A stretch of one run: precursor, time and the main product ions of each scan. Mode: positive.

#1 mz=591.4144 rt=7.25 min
105.069 | 1
108.054 | 1
133.102 | 1
145.048 | 1
145.100 | 1
157.102 | 3
163.145 | 1
175.109 | 1
213.167 | 1
229.156 | 1
393.351 | 1
411.361 | 100
412.365 | 31
413.367 | 6
429.370 | 12
430.376 | 2
589.418 | 2
591.422 | 9

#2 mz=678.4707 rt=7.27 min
107.086 | 4
175.159 | 4
177.119 | 4
223.141 | 5
281.170 | 4
337.105 | 41
338.106 | 7
365.136 | 100
366.139 | 24
367.146 | 7
419.325 | 4
513.439 | 4
642.459 | 4
657.501 | 4
658.506 | 5
674.526 | 13
675.426 | 4
675.539 | 13

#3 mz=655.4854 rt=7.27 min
117.093 | 38
133.084 | 100
161.115 | 36
177.112 | 74
221.136 | 43
265.163 | 48
266.167 | 38
285.277 | 62
329.306 | 95
330.306 | 41
337.103 | 39
338.110 | 57
339.149 | 38
415.265 | 37
435.377 | 38
459.275 | 60
611.473 | 37
653.423 | 43

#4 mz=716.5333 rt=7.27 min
133.086 | 61
141.114 | 36
156.102 | 38
171.122 | 40
173.115 | 35
221.137 | 60
309.201 | 42
327.750 | 36
332.707 | 35
365.135 | 79
415.236 | 87
441.811 | 35
451.348 | 39
495.368 | 46
681.487 | 42
699.525 | 100
700.527 | 58
701.535 | 35

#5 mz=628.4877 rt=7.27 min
109.098 | 5
117.091 | 6
125.097 | 5
133.086 | 9
175.093 | 4
177.111 | 13
221.139 | 9
241.253 | 5
265.166 | 10
279.231 | 4
285.280 | 22
329.303 | 16
353.218 | 7
391.244 | 5
415.252 | 26
611.473 | 100
612.475 | 36
613.470 | 13

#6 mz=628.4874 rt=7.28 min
133.085 | 20
177.112 | 18
197.225 | 4
221.138 | 12
241.251 | 3
265.163 | 9
285.278 | 14
309.190 | 6
329.304 | 13
330.308 | 6
353.216 | 4
415.251 | 14
416.257 | 3
523.421 | 4
567.443 | 4
611.471 | 100
612.474 | 37
613.479 | 9

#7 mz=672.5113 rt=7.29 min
105.067 | 15
117.093 | 14
124.077 | 11
133.084 | 21
155.184 | 11
163.075 | 16
177.112 | 29
221.138 | 25
243.155 | 11
285.278 | 29
329.301 | 12
353.214 | 14
365.290 | 11
417.239 | 11
455.349 | 14
655.497 | 100
656.500 | 29
657.486 | 13

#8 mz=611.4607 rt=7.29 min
127.147 | 19
133.085 | 100
177.112 | 81
178.117 | 19
197.229 | 28
221.136 | 30
241.252 | 16
242.253 | 16
283.175 | 16
285.278 | 26
286.281 | 19
309.189 | 14
329.305 | 49
330.300 | 14
415.251 | 36
479.399 | 14
523.415 | 23
611.468 | 87

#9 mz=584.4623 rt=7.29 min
111.119 | 5
133.085 | 10
177.110 | 12
221.140 | 8
222.148 | 5
241.252 | 7
265.165 | 5
285.279 | 22
309.190 | 5
327.199 | 5
329.306 | 10
353.215 | 7
371.227 | 24
372.230 | 5
523.419 | 5
567.445 | 100
568.449 | 41
569.452 | 9

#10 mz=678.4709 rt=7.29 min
127.113 | 4
144.096 | 4
165.087 | 4
189.125 | 4
311.293 | 5
337.105 | 56
338.105 | 18
365.134 | 100
366.138 | 28
367.139 | 8
421.347 | 5
493.387 | 5
527.328 | 5
675.413 | 4
675.477 | 5
675.531 | 6
676.383 | 5
678.478 | 21

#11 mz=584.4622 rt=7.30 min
133.085 | 17
177.112 | 12
197.227 | 3
221.138 | 6
241.252 | 4
265.164 | 4
283.172 | 2
285.278 | 12
286.283 | 2
309.193 | 3
329.305 | 11
330.308 | 2
371.227 | 14
372.232 | 2
523.419 | 3
567.445 | 100
568.448 | 32
569.450 | 6

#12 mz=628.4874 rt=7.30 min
111.083 | 10
117.091 | 6
133.085 | 23
159.117 | 7
177.110 | 10
221.137 | 12
227.127 | 6
265.164 | 15
283.262 | 7
285.277 | 15
329.304 | 9
373.326 | 6
415.257 | 12
523.416 | 6
567.443 | 6
611.472 | 100
612.474 | 46
613.485 | 15

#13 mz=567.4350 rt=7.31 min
127.147 | 28
133.086 | 100
134.090 | 39
141.163 | 23
177.112 | 97
221.140 | 35
239.158 | 27
241.253 | 20
283.176 | 25
285.277 | 73
327.207 | 30
329.303 | 47
330.302 | 24
353.215 | 19
371.226 | 55
435.369 | 30
549.447 | 19
565.341 | 24

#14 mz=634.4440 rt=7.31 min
105.069 | 72
117.093 | 65
179.128 | 65
197.093 | 60
284.094 | 62
291.186 | 62
307.185 | 60
334.159 | 65
341.317 | 60
380.698 | 60
384.188 | 67
411.371 | 60
455.234 | 60
455.272 | 60
631.411 | 95
631.507 | 85
632.432 | 100
632.533 | 67

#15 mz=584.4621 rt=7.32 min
117.091 | 4
133.086 | 20
177.111 | 20
197.224 | 3
221.138 | 12
241.256 | 3
265.161 | 7
283.175 | 3
285.277 | 10
286.281 | 7
309.188 | 5
327.199 | 4
329.304 | 15
371.225 | 19
479.394 | 4
567.444 | 100
568.447 | 32
569.455 | 8

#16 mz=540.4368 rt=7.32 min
133.085 | 14
141.161 | 2
177.112 | 11
221.138 | 4
241.254 | 3
265.162 | 3
283.177 | 2
285.277 | 10
286.279 | 3
309.190 | 3
327.200 | 15
328.203 | 4
329.302 | 8
435.366 | 2
479.391 | 2
523.419 | 100
524.422 | 31
525.425 | 9

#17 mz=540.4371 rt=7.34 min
117.090 | 2
133.086 | 16
177.112 | 14
197.226 | 3
221.137 | 8
241.254 | 3
265.163 | 4
285.279 | 12
309.193 | 2
327.201 | 15
328.207 | 3
329.302 | 8
330.308 | 2
435.368 | 3
479.393 | 2
523.419 | 100
524.423 | 35
525.424 | 5

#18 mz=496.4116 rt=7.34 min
127.148 | 1
133.086 | 8
177.111 | 7
197.225 | 3
221.137 | 5
241.252 | 2
283.174 | 20
284.176 | 3
285.278 | 8
329.303 | 5
330.305 | 1
391.337 | 3
435.371 | 2
479.394 | 100
480.395 | 24
481.397 | 4
482.402 | 2
496.419 | 27

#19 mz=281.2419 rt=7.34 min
95.086 | 26
97.101 | 41
109.102 | 29
119.085 | 51
125.133 | 23
133.100 | 32
137.134 | 27
147.116 | 21
149.024 | 25
151.113 | 22
165.127 | 24
165.162 | 37
179.143 | 26
193.157 | 31
217.191 | 22
245.227 | 100
263.237 | 77
264.237 | 48

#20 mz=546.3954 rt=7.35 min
112.083 | 52
147.121 | 67
165.052 | 60
173.097 | 55
176.979 | 57
183.080 | 55
183.225 | 55
215.122 | 64
237.116 | 57
285.255 | 57
287.199 | 60
357.207 | 60
371.230 | 57
458.775 | 62
505.342 | 67
526.435 | 57
543.395 | 100
544.387 | 71

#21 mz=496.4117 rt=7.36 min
133.085 | 13
134.089 | 2
177.111 | 12
178.116 | 2
197.226 | 3
221.138 | 4
241.251 | 2
265.163 | 2
283.175 | 25
284.179 | 3
285.279 | 11
286.278 | 2
329.303 | 4
391.340 | 2
435.368 | 1
479.393 | 100
480.398 | 27
481.397 | 5

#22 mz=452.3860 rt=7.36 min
133.085 | 14
177.112 | 8
195.120 | 2
197.226 | 3
221.136 | 5
239.148 | 28
240.151 | 2
241.253 | 3
285.277 | 8
286.283 | 2
329.301 | 3
391.347 | 2
395.359 | 2
413.376 | 5
435.367 | 100
436.371 | 20
437.373 | 4
452.393 | 6

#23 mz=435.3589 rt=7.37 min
97.099 | 11
127.148 | 9
133.086 | 100
135.088 | 8
141.161 | 12
177.112 | 35
195.120 | 8
197.223 | 10
203.173 | 10
239.147 | 61
240.150 | 14
241.251 | 17
247.177 | 12
265.143 | 7
285.274 | 25
391.340 | 17
433.363 | 8
435.365 | 55

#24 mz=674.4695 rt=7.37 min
105.034 | 10
138.090 | 10
163.079 | 10
174.110 | 8
292.048 | 7
337.105 | 14
343.144 | 7
350.343 | 8
361.237 | 7
365.136 | 22
469.371 | 9
494.412 | 13
495.420 | 8
512.430 | 100
513.432 | 36
514.411 | 65
515.414 | 21
644.188 | 7

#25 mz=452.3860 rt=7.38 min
133.085 | 19
151.096 | 3
177.112 | 7
195.121 | 2
197.225 | 2
221.137 | 2
239.148 | 25
240.151 | 4
241.251 | 2
285.278 | 6
286.283 | 1
329.306 | 4
395.364 | 2
413.373 | 3
435.368 | 100
436.371 | 23
437.377 | 5
452.391 | 4

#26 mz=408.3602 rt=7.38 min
107.071 | 1
127.149 | 1
133.086 | 13
134.086 | 1
151.096 | 2
177.111 | 6
178.114 | 1
183.082 | 2
195.122 | 37
196.125 | 3
197.227 | 3
241.248 | 2
285.278 | 7
286.280 | 1
347.313 | 1
391.341 | 100
392.344 | 24
393.345 | 3

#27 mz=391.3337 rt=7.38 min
96.860 | 7
107.070 | 12
113.131 | 9
127.147 | 10
133.086 | 88
134.091 | 12
136.077 | 8
150.883 | 7
153.064 | 7
177.110 | 36
195.123 | 100
196.127 | 16
254.973 | 8
269.133 | 8
276.199 | 9
285.279 | 23
347.316 | 7
391.339 | 92

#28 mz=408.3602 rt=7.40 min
133.086 | 20
134.085 | 2
151.095 | 3
177.114 | 8
178.111 | 2
195.121 | 23
196.127 | 3
197.227 | 3
203.179 | 2
241.250 | 2
285.275 | 7
286.281 | 2
287.287 | 1
347.314 | 2
365.136 | 2
391.340 | 100
392.344 | 26
393.346 | 6

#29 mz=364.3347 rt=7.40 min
95.086 | 2
107.070 | 4
111.116 | 2
113.131 | 3
127.149 | 3
131.996 | 2
133.085 | 17
134.085 | 3
151.096 | 100
152.097 | 8
197.226 | 5
241.251 | 4
285.277 | 5
287.155 | 2
333.207 | 2
347.315 | 83
348.316 | 17
349.322 | 4

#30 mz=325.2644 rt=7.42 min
96.091 | 34
98.977 | 30
107.082 | 32
113.098 | 27
142.077 | 38
147.044 | 28
169.100 | 39
191.143 | 34
284.188 | 28
285.277 | 100
286.277 | 28
286.882 | 32
291.209 | 39
291.263 | 61
304.293 | 28
307.196 | 28
316.195 | 32
317.140 | 38

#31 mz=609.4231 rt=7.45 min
129.093 | 12
131.089 | 11
133.097 | 16
145.099 | 13
159.117 | 25
165.126 | 12
185.132 | 16
191.056 | 13
211.144 | 16
237.125 | 15
317.287 | 14
393.349 | 36
394.344 | 17
411.360 | 100
412.363 | 61
413.365 | 13
429.376 | 47
595.436 | 13

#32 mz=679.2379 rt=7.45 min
111.079 | 8
173.131 | 5
187.780 | 5
191.107 | 5
247.158 | 5
273.153 | 5
337.103 | 70
338.104 | 18
365.135 | 100
366.142 | 29
367.143 | 7
396.240 | 5
513.430 | 9
514.439 | 9
641.454 | 6
676.471 | 9
677.450 | 13
677.609 | 6

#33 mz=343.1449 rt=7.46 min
95.082 | 6
105.033 | 29
106.036 | 10
121.065 | 5
123.110 | 5
145.021 | 6
153.088 | 5
163.074 | 100
164.077 | 18
253.261 | 5
261.244 | 5
289.238 | 5
301.680 | 5
303.229 | 5
308.996 | 5
325.285 | 6
326.271 | 5
333.211 | 7

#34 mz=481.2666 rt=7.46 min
94.066 | 31
95.051 | 30
107.086 | 30
139.092 | 30
141.069 | 29
185.133 | 30
189.120 | 32
193.127 | 56
199.026 | 39
199.127 | 30
223.213 | 30
230.109 | 38
283.267 | 53
330.156 | 29
410.734 | 32
444.349 | 34
466.382 | 100
478.799 | 29

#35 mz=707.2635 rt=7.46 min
271.130 | 2
275.122 | 2
281.904 | 2
325.235 | 2
337.107 | 2
347.208 | 2
365.135 | 100
366.139 | 19
397.268 | 2
481.271 | 3
511.393 | 2
513.198 | 2
687.484 | 2
691.491 | 2
692.007 | 2
704.047 | 2
704.473 | 3
705.450 | 12

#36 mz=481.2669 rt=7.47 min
96.052 | 39
107.086 | 72
121.115 | 36
141.113 | 87
193.125 | 41
194.999 | 36
197.009 | 41
226.217 | 41
250.973 | 36
260.139 | 39
297.225 | 38
321.282 | 39
339.684 | 39
362.215 | 75
466.385 | 100
467.389 | 52
472.810 | 42
479.231 | 48

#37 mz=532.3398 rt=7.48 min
119.085 | 9
133.085 | 25
155.110 | 10
226.046 | 9
227.161 | 10
275.140 | 14
279.209 | 12
291.155 | 10
313.268 | 15
435.363 | 100
436.372 | 21
437.374 | 12
452.393 | 36
453.390 | 22
459.247 | 11
495.380 | 16
529.343 | 13
530.397 | 12

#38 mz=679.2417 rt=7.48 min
123.974 | 6
234.086 | 6
238.161 | 6
269.172 | 6
320.936 | 7
337.104 | 67
338.109 | 25
365.134 | 100
366.140 | 48
367.138 | 8
412.283 | 6
457.353 | 10
458.361 | 7
498.382 | 6
507.807 | 6
582.731 | 7
661.444 | 6
677.447 | 18

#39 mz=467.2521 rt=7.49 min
101.005 | 70
143.069 | 59
155.983 | 59
159.102 | 65
178.086 | 70
207.054 | 68
245.192 | 73
257.130 | 62
275.092 | 59
289.136 | 57
296.820 | 65
307.189 | 59
323.270 | 59
324.189 | 65
340.153 | 62
405.169 | 100
417.661 | 68
429.368 | 92

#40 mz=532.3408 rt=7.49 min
133.083 | 8
149.059 | 9
151.146 | 8
217.071 | 8
227.168 | 19
239.150 | 13
243.156 | 9
275.149 | 11
286.287 | 8
309.275 | 10
313.270 | 17
419.337 | 10
435.368 | 100
436.367 | 25
452.394 | 37
453.383 | 18
513.381 | 14
530.377 | 12

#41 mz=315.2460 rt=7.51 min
101.057 | 4
103.076 | 5
105.033 | 24
111.044 | 29
115.998 | 5
117.957 | 5
129.053 | 24
130.062 | 6
147.065 | 11
149.058 | 100
150.061 | 8
172.010 | 6
213.148 | 20
270.197 | 6
281.702 | 6
283.250 | 5
301.100 | 5
313.194 | 5

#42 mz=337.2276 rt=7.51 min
105.071 | 9
122.029 | 9
125.057 | 8
135.123 | 8
140.989 | 9
153.047 | 9
193.080 | 9
245.233 | 9
273.180 | 8
305.171 | 7
306.278 | 11
321.266 | 6
323.230 | 9
335.257 | 11
337.232 | 100

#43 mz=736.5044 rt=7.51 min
142.086 | 9
164.114 | 10
186.146 | 9
190.107 | 16
290.047 | 10
337.107 | 14
401.169 | 9
423.311 | 11
490.410 | 12
538.438 | 17
556.459 | 40
574.466 | 100
575.469 | 70
576.475 | 10
712.985 | 9
733.484 | 16
734.488 | 10
734.524 | 10

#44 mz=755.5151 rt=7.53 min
111.079 | 9
133.085 | 14
211.134 | 8
227.128 | 9
231.208 | 9
253.208 | 10
283.263 | 100
284.264 | 17
319.268 | 9
365.139 | 18
377.219 | 10
605.634 | 10
619.288 | 9
646.940 | 9
751.584 | 11
752.068 | 10
753.449 | 10
753.508 | 14

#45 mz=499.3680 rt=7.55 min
119.086 | 16
121.102 | 11
133.102 | 16
175.147 | 31
187.144 | 10
189.163 | 49
191.179 | 35
236.174 | 9
249.182 | 20
339.298 | 13
379.338 | 15
381.264 | 10
439.354 | 37
444.364 | 9
482.392 | 20
483.374 | 12
496.329 | 15
499.374 | 100

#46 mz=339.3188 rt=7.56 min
96.089 | 4
107.086 | 6
125.131 | 5
129.093 | 6
135.117 | 11
149.130 | 8
151.144 | 7
163.074 | 6
163.146 | 10
205.190 | 4
211.145 | 4
279.233 | 4
281.240 | 4
303.307 | 6
304.304 | 4
321.315 | 7
323.275 | 5
337.103 | 100

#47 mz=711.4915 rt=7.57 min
117.088 | 12
124.078 | 13
133.089 | 41
149.086 | 19
183.099 | 13
203.179 | 13
221.132 | 13
227.124 | 19
283.260 | 39
365.137 | 90
366.137 | 100
367.141 | 34
694.448 | 13
695.478 | 15
696.478 | 14
708.477 | 17
709.453 | 20
709.503 | 24

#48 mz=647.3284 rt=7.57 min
133.099 | 27
145.102 | 18
149.129 | 18
195.059 | 18
281.130 | 21
283.112 | 24
309.122 | 20
337.103 | 100
365.137 | 18
437.405 | 19
441.335 | 20
527.386 | 80
528.397 | 53
529.397 | 22
543.387 | 23
567.395 | 33
644.466 | 25
645.431 | 22

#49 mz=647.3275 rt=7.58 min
93.066 | 18
119.089 | 19
177.111 | 18
179.144 | 18
195.059 | 27
250.218 | 18
287.145 | 23
310.287 | 20
311.251 | 18
337.103 | 80
483.364 | 20
527.391 | 100
528.396 | 30
529.409 | 18
567.384 | 37
570.880 | 20
624.831 | 20
627.448 | 37

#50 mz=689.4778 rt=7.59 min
109.066 | 10
133.084 | 32
177.111 | 38
221.137 | 15
311.290 | 12
337.101 | 37
338.098 | 13
485.357 | 11
499.366 | 13
528.287 | 11
555.836 | 12
589.427 | 42
590.429 | 22
670.379 | 11
686.484 | 20
686.543 | 100
687.469 | 12
687.542 | 69

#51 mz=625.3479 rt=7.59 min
99.047 | 6
127.114 | 5
147.116 | 6
204.146 | 5
277.177 | 7
283.261 | 37
284.266 | 11
295.684 | 5
395.365 | 7
545.398 | 100
546.407 | 47
547.401 | 6
560.778 | 5
586.948 | 6
587.415 | 5
609.448 | 15
622.433 | 6
623.472 | 6

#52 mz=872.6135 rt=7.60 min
109.102 | 4
125.097 | 5
161.137 | 3
221.138 | 3
263.239 | 2
274.258 | 2
309.277 | 100
310.282 | 27
327.207 | 2
335.294 | 3
341.166 | 2
415.252 | 3
428.223 | 2
595.323 | 3
768.603 | 3
855.606 | 14
856.604 | 9
857.611 | 3

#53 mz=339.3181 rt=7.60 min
91.055 | 6
103.057 | 6
105.037 | 13
121.099 | 8
139.110 | 9
167.142 | 6
177.167 | 8
205.195 | 6
233.239 | 7
251.241 | 9
265.252 | 8
303.304 | 18
304.302 | 15
319.186 | 7
321.320 | 22
330.686 | 8
337.103 | 100
337.283 | 7

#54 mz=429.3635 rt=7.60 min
159.117 | 42
211.141 | 39
213.161 | 29
233.115 | 27
295.244 | 31
299.234 | 46
309.277 | 29
317.250 | 36
345.284 | 36
383.371 | 27
393.350 | 98
394.361 | 43
409.351 | 35
411.360 | 100
412.373 | 56
426.468 | 31
427.300 | 52
427.354 | 77

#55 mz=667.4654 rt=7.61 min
124.082 | 5
125.095 | 8
133.084 | 21
177.111 | 17
221.144 | 7
239.150 | 6
309.274 | 6
325.200 | 10
340.186 | 6
365.133 | 19
584.469 | 39
585.473 | 18
589.428 | 100
590.429 | 27
658.968 | 9
664.433 | 9
665.441 | 21
665.508 | 7

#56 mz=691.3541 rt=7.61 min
135.119 | 21
142.942 | 21
239.087 | 17
265.100 | 15
283.111 | 24
309.126 | 29
337.098 | 15
391.253 | 16
413.295 | 15
571.416 | 100
572.423 | 63
589.425 | 23
590.428 | 21
591.432 | 26
611.474 | 15
688.452 | 17
688.495 | 20
689.480 | 35

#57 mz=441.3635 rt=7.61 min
109.101 | 10
137.134 | 11
173.134 | 11
179.174 | 14
189.165 | 13
191.182 | 16
201.167 | 12
219.172 | 16
219.209 | 15
231.211 | 18
235.169 | 22
236.175 | 15
345.277 | 11
405.347 | 21
406.355 | 26
423.362 | 100
424.365 | 11
439.352 | 14

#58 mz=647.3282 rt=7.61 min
133.084 | 18
153.162 | 18
177.113 | 18
188.098 | 16
221.139 | 18
232.129 | 17
254.143 | 15
337.105 | 33
524.832 | 21
527.389 | 40
636.946 | 53
637.452 | 17
637.956 | 27
639.431 | 21
639.927 | 28
643.513 | 23
644.516 | 22
645.464 | 100

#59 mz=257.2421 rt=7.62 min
97.098 | 32
101.061 | 41
103.074 | 100
109.100 | 50
117.091 | 55
121.099 | 33
131.106 | 82
135.116 | 48
139.113 | 36
151.144 | 33
159.135 | 42
163.075 | 65
167.142 | 46
173.154 | 45
187.166 | 27
215.194 | 29
219.213 | 39
237.222 | 32

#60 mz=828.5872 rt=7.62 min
121.102 | 4
133.091 | 5
173.152 | 10
181.036 | 4
231.203 | 6
309.147 | 3
309.279 | 100
310.282 | 23
311.287 | 4
353.310 | 4
379.318 | 5
452.328 | 6
811.588 | 14
812.577 | 10
824.470 | 4
825.456 | 4
825.589 | 4
825.974 | 7

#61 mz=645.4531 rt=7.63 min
125.095 | 35
133.087 | 46
250.115 | 25
331.225 | 27
337.109 | 24
365.132 | 27
379.318 | 53
455.357 | 24
607.418 | 28
625.437 | 63
627.461 | 25
629.424 | 29
636.952 | 36
642.447 | 50
642.510 | 100
643.419 | 51
643.454 | 90
643.517 | 30

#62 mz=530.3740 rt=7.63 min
95.084 | 10
109.100 | 9
133.102 | 10
159.117 | 10
187.146 | 12
191.179 | 34
203.145 | 10
217.196 | 9
237.148 | 8
245.146 | 12
263.161 | 21
435.325 | 28
436.325 | 16
453.336 | 100
454.338 | 40
495.346 | 23
513.356 | 58
514.356 | 14

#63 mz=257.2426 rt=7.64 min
97.100 | 5
103.074 | 25
104.077 | 4
109.100 | 6
111.116 | 5
117.089 | 9
125.096 | 6
131.106 | 7
139.112 | 5
145.120 | 12
149.132 | 4
159.138 | 6
167.141 | 4
173.151 | 13
187.169 | 6
201.180 | 5
219.211 | 7
257.246 | 100

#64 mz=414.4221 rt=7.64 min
109.100 | 5
135.115 | 6
225.112 | 5
233.226 | 5
239.124 | 33
240.125 | 8
331.214 | 5
352.392 | 6
366.406 | 6
371.230 | 4
378.406 | 4
379.406 | 5
396.418 | 100
397.421 | 40
398.423 | 4
399.358 | 9
411.363 | 8
412.363 | 21

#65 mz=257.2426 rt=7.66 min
95.085 | 5
101.059 | 5
103.075 | 14
111.081 | 5
117.091 | 15
125.096 | 9
131.106 | 6
139.113 | 6
145.121 | 8
149.131 | 7
153.124 | 12
159.139 | 11
163.145 | 5
173.151 | 8
187.167 | 8
201.183 | 8
219.207 | 8
257.247 | 100

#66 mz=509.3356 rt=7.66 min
95.084 | 31
121.100 | 28
133.099 | 33
195.124 | 22
221.142 | 38
239.236 | 78
283.174 | 90
343.322 | 31
451.347 | 24
453.372 | 24
472.354 | 22
473.375 | 38
493.364 | 27
493.406 | 100
494.412 | 53
506.360 | 27
507.328 | 38
507.361 | 50

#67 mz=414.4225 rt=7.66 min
157.097 | 3
171.143 | 4
233.168 | 3
239.124 | 12
240.125 | 7
305.286 | 3
310.152 | 4
313.275 | 3
366.411 | 5
367.419 | 5
372.196 | 5
378.412 | 10
396.419 | 100
397.423 | 25
398.424 | 6
399.324 | 6
411.361 | 4
412.365 | 17

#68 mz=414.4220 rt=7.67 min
107.069 | 3
109.100 | 5
111.123 | 3
239.125 | 4
245.099 | 3
352.392 | 7
353.395 | 3
366.405 | 10
378.408 | 10
396.363 | 5
396.419 | 100
396.727 | 4
397.424 | 25
398.423 | 7
411.310 | 5
411.358 | 4
412.311 | 6
412.363 | 10

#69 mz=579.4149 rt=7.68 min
117.090 | 20
133.084 | 48
171.114 | 16
177.112 | 33
221.139 | 19
281.245 | 16
295.691 | 15
309.277 | 18
461.777 | 16
515.358 | 18
543.433 | 30
570.911 | 100
571.411 | 68
571.916 | 34
572.413 | 23
573.393 | 26
573.889 | 16
577.392 | 20

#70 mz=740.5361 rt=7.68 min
109.106 | 5
119.082 | 6
231.191 | 6
265.158 | 6
309.277 | 100
310.278 | 15
324.196 | 5
336.868 | 6
368.119 | 5
397.248 | 5
411.359 | 6
427.233 | 7
429.300 | 8
451.230 | 7
551.360 | 7
723.523 | 11
724.520 | 11
737.474 | 11

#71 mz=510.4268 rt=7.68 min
133.086 | 13
177.110 | 8
195.118 | 4
221.141 | 6
222.142 | 3
239.148 | 5
283.176 | 24
284.178 | 4
299.294 | 13
343.319 | 7
449.336 | 3
465.380 | 5
493.340 | 5
493.408 | 100
494.412 | 20
495.366 | 4
495.416 | 7
507.346 | 4

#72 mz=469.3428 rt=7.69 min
109.100 | 42
111.080 | 37
125.135 | 35
133.081 | 31
157.084 | 88
160.123 | 30
175.098 | 62
176.099 | 38
211.242 | 31
213.109 | 66
214.114 | 43
239.237 | 40
247.126 | 31
449.382 | 100
451.389 | 52
453.338 | 32
466.403 | 33
467.367 | 40

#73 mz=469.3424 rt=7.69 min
95.086 | 14
111.083 | 9
133.086 | 36
134.088 | 11
157.087 | 16
175.097 | 12
177.112 | 20
195.147 | 9
211.241 | 12
213.113 | 23
239.148 | 38
239.238 | 23
299.296 | 11
449.383 | 100
450.385 | 76
451.399 | 9
452.392 | 17
453.331 | 17

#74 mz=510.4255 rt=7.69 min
111.079 | 5
115.056 | 5
133.085 | 7
139.111 | 7
177.112 | 5
178.109 | 5
213.112 | 8
283.172 | 15
299.293 | 9
343.319 | 8
406.743 | 5
451.365 | 9
473.369 | 5
493.410 | 100
494.409 | 24
495.369 | 5
495.422 | 7
507.331 | 12

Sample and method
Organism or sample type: Homo sapiens
Acquired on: maXis
Study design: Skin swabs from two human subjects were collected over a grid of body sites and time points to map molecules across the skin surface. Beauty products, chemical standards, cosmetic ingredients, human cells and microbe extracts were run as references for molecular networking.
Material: skin swab
Data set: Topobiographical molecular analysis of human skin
